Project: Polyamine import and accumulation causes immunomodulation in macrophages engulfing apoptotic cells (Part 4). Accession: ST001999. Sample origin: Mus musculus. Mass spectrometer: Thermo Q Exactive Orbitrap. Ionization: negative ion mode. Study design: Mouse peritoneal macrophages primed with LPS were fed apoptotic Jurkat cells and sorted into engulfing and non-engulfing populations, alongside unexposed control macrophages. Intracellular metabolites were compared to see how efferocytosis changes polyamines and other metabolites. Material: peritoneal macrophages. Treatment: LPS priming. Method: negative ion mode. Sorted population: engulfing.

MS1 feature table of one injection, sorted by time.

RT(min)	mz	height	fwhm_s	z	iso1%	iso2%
3.92	109.998	3.0e4	3	-	-	-
3.92	153.040	2.9e4	3	-	-	-
3.92	214.073	2.9e4	7	-	-	-
3.92	150.041	2.8e4	2	-	-	-
3.92	139.061	2.7e4	14	-	-	-
3.92	167.056	2.5e4	6	-	-	-
3.92	212.093	2.5e4	6	-	-	-
3.92	167.045	2.3e4	13	-	-	-
3.92	178.072	2.1e4	2	-	-	-
3.92	199.073	2.0e4	3	-	-	-
3.92	229.084	1.9e4	3	-	-	-
3.92	108.031	1.8e4	2	-	-	-
3.92	172.070	1.7e4	13	-	-	-
3.92	93.000	1.5e4	14	-	-	-
3.92	157.024	1.4e4	8	-	-	-
3.92	230.104	1.3e4	6	-	-	-
3.92	225.089	2.9e4	6	-	-	-
3.92	176.082	2.1e4	19	-	-	-
3.92	118.003	1.8e4	18	-	-	-
3.92	237.089	1.7e4	3	-	-	-
3.93	92.032	1.2e5	25	-	-	-
3.93	208.934	3.4e4	12	-	-	-
3.94	272.883	8.8e4	11	-	-	-
3.94	146.023	4.2e4	28	-	-	-
3.94	91.026	1.7e4	9	-	-	-
3.94	109.035	1.6e4	9	-	-	-
3.94	285.083	4.8e4	13	-	-	-
3.94	124.058	4.3e4	27	-	-	-
3.94	169.833	2.0e4	6	-	-	-
3.94	171.957	1.8e4	7	-	-	-
3.94	156.029	1.6e4	5	-	-	-
3.94	196.062	1.5e4	3	-	-	-
3.95	70.011	1.5e4	4	-	-	-
3.95	94.982	1.4e4	3	-	-	-
3.96	167.835	1.6e4	6	-	-	-
3.96	153.027	1.4e4	4	-	-	-
3.97	92.026	3.1e4	3	-	-	-
3.97	134.898	2.7e4	3	-	-	-
3.97	93.021	2.1e4	7	-	-	-
3.97	130.956	1.5e4	19	-	-	-
3.97	164.065	1.5e4	11	-	-	-
3.97	73.011	2.4e4	31	-	-	-
3.97	91.032	1.5e4	14	-	-	-
3.99	389.309	3.0e4	5	-	-	-
3.99	134.899	2.8e4	7	-	-	-
3.99	273.883	2.1e4	8	-	-	-
3.99	218.851	2.1e4	9	-	-	-
3.99	340.795	1.7e4	12	-	-	-
3.99	199.061	1.4e4	9	-	-	-
3.99	199.072	1.1e4	3	-	-	-
3.99	174.946	1.2e5	27	-	-	-
3.99	217.853	7.6e4	11	-	-	-
3.99	115.029	7.4e4	51	-	-	-
3.99	98.043	5.8e4	33	-	-	-
3.99	147.055	2.5e4	23	-	-	-
3.99	207.105	2.0e4	18	-	-	-
3.99	111.038	2.0e4	23	-	-	-
3.99	316.890	1.9e4	11	-	-	-
3.99	100.990	1.8e4	3	-	-	-
3.99	165.066	1.6e4	13	-	-	-
3.99	207.088	1.4e4	13	-	-	-
4.00	117.002	1.4e5	33	-	-	-
4.00	192.910	7.1e4	20	-	-	-
4.00	214.859	3.1e4	14	-	-	-
4.00	124.003	2.8e4	28	-	-	-
4.00	129.044	2.3e4	20	-	-	-
4.00	292.836	1.8e4	7	-	-	-
4.00	426.022	1.6e4	4	-	-	-
4.00	102.026	1.4e4	2	-	-	-
4.00	138.895	1.1e4	3	-	-	-
4.01	151.060	7.3e4	27	-	-	-
4.01	144.922	2.2e4	24	-	-	-
4.01	92.013	1.8e4	22	-	-	-
4.01	118.028	1.3e4	2	-	-	-
4.01	120.995	1.3e4	3	-	-	-
4.01	170.046	1.3e4	2	-	-	-
4.01	155.070	1.2e4	4	-	-	-
4.01	135.055	8.4e4	26	-	-	-
4.01	153.066	3.7e4	26	-	-	-
4.01	125.899	2.6e4	2	-	-	-
4.01	142.974	1.9e4	30	-	-	-
4.01	172.050	1.6e4	11	-	-	-
4.01	158.955	1.5e4	19	-	-	-
4.01	94.982	1.2e4	7	-	-	-
4.02	133.922	1.2e4	3	-	-	-
4.04	106.043	3.2e4	4	-	-	-
4.04	151.050	8.1e4	27	-	-	-
4.04	124.039	6.9e4	31	-	-	-
4.04	96.044	3.4e4	27	-	-	-
4.04	168.077	2.0e4	24	-	-	-
4.04	125.899	2.0e4	2	-	-	-
4.04	163.050	1.7e4	15	-	-	-
4.04	159.938	1.5e4	10	-	-	-
4.04	163.069	1.3e4	3	-	-	-
4.04	219.175	1.3e4	13	-	-	-
4.05	140.045	1.1e5	30	-	-	-
4.05	164.045	9.4e4	29	-	-	-
4.05	116.924	5.0e4	17	-	-	-
4.05	108.044	4.8e4	27	-	-	-
4.05	149.054	2.8e4	22	-	-	-
4.05	116.009	2.2e4	27	-	-	-
4.05	108.027	2.2e4	27	-	-	-
4.05	134.889	2.1e4	4	-	-	-
4.05	93.021	1.8e4	5	-	-	-
4.05	196.072	1.6e4	12	-	-	-
4.05	70.011	1.5e4	8	-	-	-
4.05	178.072	1.5e4	4	-	-	-
4.05	120.032	1.4e4	2	-	-	-
4.05	149.071	1.2e4	5	-	-	-
4.05	138.038	1.1e4	14	-	-	-
4.05	338.794	1.1e4	2	-	-	-
4.06	110.043	1.3e5	32	-	-	-
4.06	98.034	8.1e4	26	-	-	-
4.06	153.029	2.7e4	17	-	-	-
4.06	110.036	1.6e4	26	-	-	-
4.06	217.072	1.6e4	12	-	-	-
4.06	139.069	1.1e4	3	-	-	-
4.07	182.056	2.4e4	27	-	-	-
4.07	102.063	1.2e4	4	-	-	-
4.07	143.053	1.1e4	2	-	-	-
4.08	106.043	2.7e4	5	-	-	-
4.08	191.019	1.7e4	14	-	-	-
4.08	109.043	1.5e4	5	-	-	-
4.08	157.061	7.0e4	31	-	-	-
4.08	190.964	2.6e4	14	-	-	-
4.08	125.899	1.6e4	3	-	-	-
4.08	91.026	1.5e4	13	-	-	-
4.08	203.093	1.2e4	5	-	-	-
4.08	133.013	1.1e4	4	-	-	-
4.08	209.067	1.1e4	7	-	-	-
4.08	130.013	1.0e4	3	-	-	-
4.09	94.028	5.6e4	29	-	-	-
4.09	109.022	1.4e4	11	-	-	-
4.09	183.076	1.1e4	5	-	-	-
4.09	109.036	1.4e4	8	-	-	-
4.09	118.028	1.3e4	26	-	-	-
4.10	93.021	1.4e4	8	-	-	-
4.11	181.072	1.4e4	8	-	-	-
4.11	122.974	1.3e4	22	-	-	-
4.11	149.082	1.1e4	2	-	-	-
4.11	96.976	4.9e4	42	-	-	-
4.11	85.039	3.2e4	18	-	-	-
4.11	161.912	2.7e4	14	-	-	-
4.11	141.984	1.7e4	18	-	-	-
4.11	218.067	1.3e4	6	-	-	-
4.11	129.066	1.3e4	7	-	-	-
4.11	273.883	1.0e4	2	-	-	-
4.11	125.059	9.7e3	6	-	-	-
4.12	149.034	3.1e4	21	-	-	-
4.12	160.953	1.4e4	22	-	-	-
4.12	242.872	1.3e4	10	-	-	-
4.12	142.981	1.1e4	12	-	-	-
4.12	505.987	1.0e4	6	-	-	-
4.12	338.795	8.9e3	4	-	-	-
4.13	108.008	2.0e4	27	-	-	-
4.13	180.040	1.7e4	18	-	-	-
4.13	189.041	9.9e3	8	-	-	-
4.13	154.946	4.5e4	49	-	-	-
4.13	194.056	1.5e4	20	-	-	-
4.14	212.849	8.9e3	5	-	-	-
4.15	173.056	8.5e3	5	-	-	-
4.16	218.963	9.9e3	7	-	-	-
4.17	159.040	1.2e4	15	-	-	-
4.17	272.860	1.2e4	3	-	-	-
4.17	239.871	1.3e4	8	-	-	-
4.17	116.985	9.8e3	6	-	-	-
4.19	135.970	1.4e4	23	-	-	-
4.19	153.029	2.6e4	13	-	-	-
4.19	101.982	1.8e4	15	-	-	-
4.19	80.000	1.1e4	34	-	-	-
4.19	133.922	9.1e3	7	-	-	-
4.19	102.026	9.0e3	3	-	-	-
4.20	111.027	1.3e4	2	-	-	-
4.20	161.011	1.1e4	10	-	-	-
4.20	235.100	1.1e4	5	-	-	-
4.20	184.072	1.0e4	4	-	-	-
4.20	129.065	9.3e3	4	-	-	-
4.20	199.133	8.8e3	5	-	-	-
4.21	112.022	1.1e4	26	-	-	-
4.21	152.034	8.3e3	5	-	-	-
4.21	96.031	8.2e3	3	-	-	-
4.21	82.031	7.0e3	3	-	-	-
4.23	128.958	1.0e4	6	-	-	-
4.23	159.101	8.7e3	7	-	-	-
4.23	131.035	3.3e4	3	-	-	-
4.24	151.014	9.8e3	5	-	-	-
4.25	160.976	8.1e3	3	-	-	-
4.25	116.932	3.8e4	8	-	-	-
4.25	239.871	6.9e3	4	-	-	-
4.26	178.972	3.0e4	19	-	-	-
4.26	92.926	1.0e4	22	-	-	-
4.27	131.035	2.0e4	13	-	-	-
4.27	178.993	1.1e4	6	-	-	-
4.28	143.053	1.0e4	11	-	-	-
4.28	198.917	8.9e3	3	-	-	-
4.28	194.988	3.0e4	16	-	-	-
4.28	154.927	1.4e4	25	-	-	-
4.28	164.977	1.2e4	6	-	-	-
4.28	118.968	9.8e3	16	-	-	-
4.29	254.961	2.2e4	19	-	-	-
4.30	164.956	5.1e4	19	-	-	-
4.30	286.937	1.4e4	8	-	-	-
4.30	234.981	1.3e4	11	-	-	-
4.30	186.938	1.1e4	6	-	-	-
4.30	126.995	1.1e4	30	-	-	-
4.30	142.011	9.0e3	21	-	-	-
4.30	247.082	8.9e3	7	-	-	-
4.30	248.996	7.5e3	3	-	-	-
4.30	181.008	3.6e4	13	-	-	-
4.30	276.991	1.2e4	6	-	-	-
4.30	201.040	1.1e4	26	-	-	-
4.30	246.981	1.0e4	10	-	-	-
4.30	109.022	9.3e3	15	-	-	-
4.30	200.910	6.8e3	3	-	-	-
4.31	228.931	2.5e4	14	-	-	-
4.31	256.926	1.2e4	9	-	-	-
4.31	220.913	1.2e4	23	-	-	-
4.31	208.920	1.2e4	6	-	-	-
4.31	109.984	1.0e4	16	-	-	-
4.31	300.952	9.9e3	4	-	-	-
4.31	200.954	9.1e3	3	-	-	-
4.32	218.949	6.6e4	15	-	-	-
4.32	209.003	2.8e4	10	-	-	-
4.32	204.970	2.7e4	18	-	-	-
4.32	223.019	2.4e4	9	-	-	-
4.32	180.972	2.2e4	17	-	-	-
4.32	244.970	1.5e4	11	-	-	-
4.32	262.976	1.4e4	11	-	-	-
4.32	258.942	1.3e4	9	-	-	-
4.32	185.045	1.1e4	30	-	-	-
4.32	93.033	9.9e3	15	-	-	-
4.32	196.894	9.4e3	9	-	-	-
4.32	272.958	8.0e3	2	-	-	-
4.33	232.965	3.2e4	12	-	-	-
4.33	138.018	3.0e4	44	-	-	-
4.33	157.024	1.1e4	23	-	-	-
4.33	127.005	8.8e3	5	-	-	-
4.33	155.106	8.1e3	5	-	-	-
4.33	198.931	7.5e3	3	-	-	-
4.33	190.954	6.1e4	12	-	-	-
4.33	104.952	1.9e4	8	-	-	-
4.33	158.943	9.1e3	13	-	-	-
4.33	86.006	7.1e3	5	-	-	-
4.33	196.928	7.1e3	3	-	-	-
4.34	153.054	6.4e4	37	-	-	-
4.34	116.932	3.2e4	11	-	-	-
4.34	230.955	1.5e4	12	-	-	-
4.34	220.965	1.4e4	15	-	-	-
4.34	248.960	1.0e4	16	-	-	-
4.34	207.105	9.5e3	6	-	-	-
4.34	129.065	8.2e3	4	-	-	-
4.34	96.031	8.0e3	7	-	-	-
4.34	124.998	8.0e3	10	-	-	-
4.34	157.011	7.8e3	14	-	-	-
4.35	200.944	1.2e4	25	-	-	-
4.35	139.039	9.2e3	3	-	-	-
4.35	235.100	7.5e3	7	-	-	-
4.35	144.073	8.0e3	31	-	-	-
4.36	116.932	3.2e4	9	-	-	-
4.36	135.971	9.7e3	3	-	-	-
4.36	154.935	9.1e3	14	-	-	-
4.36	147.055	8.5e3	8	-	-	-
4.37	198.965	2.0e4	19	-	-	-
4.37	125.059	8.8e3	3	-	-	-
4.38	160.953	8.0e3	9	-	-	-
4.39	148.039	7.7e3	6	-	-	-
4.40	125.042	1.3e4	17	-	-	-
4.40	111.026	1.1e4	21	-	-	-
4.40	214.939	9.9e3	21	-	-	-
4.40	97.011	7.6e3	3	-	-	-
4.41	124.015	8.9e3	8	-	-	-
4.41	111.038	8.4e3	13	-	-	-
4.42	234.871	8.7e3	8	-	-	-
4.43	166.956	1.4e4	23	-	-	-
4.43	174.933	7.8e3	4	-	-	-
4.43	118.898	6.3e3	5	-	-	-
4.43	88.998	6.1e3	5	-	-	-
4.44	154.995	7.3e3	3	-	-	-
4.45	227.201	7.2e3	12	-	-	-
4.46	97.011	6.7e3	2	-	-	-
4.46	94.982	7.6e3	5	-	-	-
4.46	142.982	6.9e3	9	-	-	-
4.49	178.993	8.4e3	22	-	-	-
4.49	93.033	8.0e3	13	-	-	-
4.49	205.072	7.3e3	18	-	-	-
4.49	177.077	7.3e3	3	-	-	-
4.49	152.082	6.7e3	4	-	-	-
4.50	122.974	8.9e3	5	-	-	-
4.50	207.105	8.8e3	8	-	-	-
4.50	123.044	7.4e3	5	-	-	-
4.50	156.056	6.8e3	4	-	-	-
4.50	174.985	6.1e3	5	-	-	-
4.51	86.006	7.2e3	12	-	-	-
4.51	165.077	7.1e3	10	-	-	-
4.51	129.004	7.1e3	4	-	-	-
4.52	138.018	2.6e4	5	-	-	-
4.52	134.895	1.5e4	4	-	-	-
4.52	135.066	6.7e3	6	-	-	-
4.53	94.982	8.6e3	4	-	-	-
4.53	184.076	7.6e3	17	-	-	-
4.54	161.912	8.0e3	9	-	-	-
4.54	196.894	7.8e3	11	-	-	-
4.54	155.106	7.4e3	5	-	-	-
4.54	118.898	6.9e3	7	-	-	-
4.54	96.031	6.6e3	3	-	-	-
4.55	161.011	8.7e3	29	-	-	-
4.55	157.010	7.8e3	7	-	-	-
4.57	177.040	7.1e3	11	-	-	-
4.57	96.976	3.9e4	7	-	-	-
4.57	194.056	8.5e3	10	-	-	-
4.57	158.955	7.6e3	16	-	-	-
4.57	116.985	7.1e3	12	-	-	-
4.57	196.928	6.8e3	4	-	-	-
4.57	129.074	6.2e3	4	-	-	-
4.58	201.905	8.3e3	7	-	-	-
4.58	218.963	7.3e3	3	-	-	-
4.61	111.038	7.3e3	8	-	-	-
4.62	138.018	2.6e4	11	-	-	-
4.62	153.946	7.0e3	4	-	-	-
4.62	109.035	6.6e3	13	-	-	-
4.62	212.910	6.0e3	4	-	-	-
4.63	152.082	9.1e3	5	-	-	-
4.63	149.023	6.6e3	15	-	-	-
4.63	136.897	5.9e3	2	-	-	-
4.64	147.055	7.5e3	19	-	-	-
4.64	149.060	6.0e3	7	-	-	-
4.65	116.932	2.6e4	9	-	-	-
4.65	173.046	9.6e3	17	-	-	-
4.65	139.002	8.7e3	19	-	-	-
4.65	130.956	7.0e3	5	-	-	-
4.65	154.989	6.1e3	6	-	-	-
4.65	201.025	6.0e3	9	-	-	-
4.65	101.042	6.0e3	6	-	-	-
4.66	201.905	7.4e3	7	-	-	-
4.67	94.982	7.9e3	4	-	-	-
4.67	244.970	7.8e3	7	-	-	-
4.67	122.974	7.5e3	13	-	-	-
4.67	207.105	6.8e3	4	-	-	-
4.67	187.061	6.8e3	7	-	-	-
4.68	78.984	8.4e3	3	-	-	-
4.70	93.033	5.9e3	4	-	-	-
4.70	125.071	5.7e3	3	-	-	-
4.71	170.045	5.8e3	8	-	-	-
4.72	118.898	7.7e3	7	-	-	-
4.72	157.011	5.4e3	3	-	-	-
4.72	129.004	5.2e3	5	-	-	-
4.73	177.077	7.9e3	23	-	-	-
4.73	235.100	6.7e3	4	-	-	-
4.73	157.005	5.9e3	7	-	-	-
4.73	133.922	5.4e3	2	-	-	-
4.74	180.077	5.6e3	2	-	-	-
4.75	96.976	3.3e4	11	-	-	-
4.75	148.039	7.0e3	11	-	-	-
4.75	196.894	6.4e3	6	-	-	-
4.75	117.931	5.1e3	2	-	-	-
4.76	164.977	9.0e3	12	-	-	-
4.76	194.056	7.2e3	2	-	-	-
4.76	141.010	6.9e3	14	-	-	-
4.76	133.981	6.4e3	9	-	-	-
4.76	126.066	5.2e3	7	-	-	-
4.77	234.871	6.5e3	3	-	-	-
4.78	205.072	7.2e3	3	-	-	-
4.79	230.955	9.1e3	15	-	-	-
4.79	174.933	7.1e3	8	-	-	-
4.79	70.011	5.9e3	3	-	-	-
4.80	235.170	6.2e3	8	-	-	-
4.80	142.982	6.0e3	5	-	-	-
4.81	173.117	7.4e3	11	-	-	-
4.81	147.030	7.1e3	6	-	-	-
4.81	201.040	5.5e3	3	-	-	-
4.81	116.931	2.4e4	19	-	-	-
4.81	111.038	6.9e3	15	-	-	-
4.81	118.898	6.8e3	11	-	-	-
4.82	112.981	9.8e3	5	-	-	-
4.82	184.076	7.9e3	6	-	-	-
4.82	214.939	7.5e3	5	-	-	-
4.82	194.056	6.5e3	6	-	-	-
4.83	235.973	7.4e3	13	-	-	-
4.83	109.984	6.0e3	4	-	-	-
4.84	237.871	7.7e3	7	-	-	-
4.84	136.968	6.9e3	3	-	-	-
4.84	97.011	6.5e3	5	-	-	-
4.85	131.000	6.2e3	4	-	-	-
4.85	166.025	5.9e3	4	-	-	-
4.85	156.990	5.5e3	7	-	-	-
4.87	112.988	8.8e3	8	-	-	-
4.87	94.982	7.9e3	5	-	-	-
4.87	130.956	6.9e3	6	-	-	-
4.87	107.940	6.1e3	3	-	-	-
4.87	174.985	6.1e3	5	-	-	-
4.87	92.025	5.8e3	2	-	-	-
4.87	174.933	5.0e3	2	-	-	-
4.88	212.910	7.7e3	8	-	-	-
4.88	201.905	6.6e3	5	-	-	-
4.89	176.045	1.1e4	16	-	-	-
4.89	186.076	6.4e3	9	-	-	-
4.90	138.018	2.3e4	9	-	-	-
4.90	184.967	8.1e3	4	-	-	-
4.90	103.018	5.3e3	7	-	-	-
4.91	135.971	7.4e3	5	-	-	-
4.92	164.977	7.1e3	3	-	-	-
4.92	248.973	6.7e3	4	-	-	-
4.92	98.970	6.6e3	5	-	-	-
4.93	126.066	6.8e3	6	-	-	-
4.93	109.035	5.7e3	9	-	-	-
4.94	101.042	6.3e3	9	-	-	-
4.94	66.016	5.5e3	4	-	-	-
4.97	121.059	5.9e3	3	-	-	-
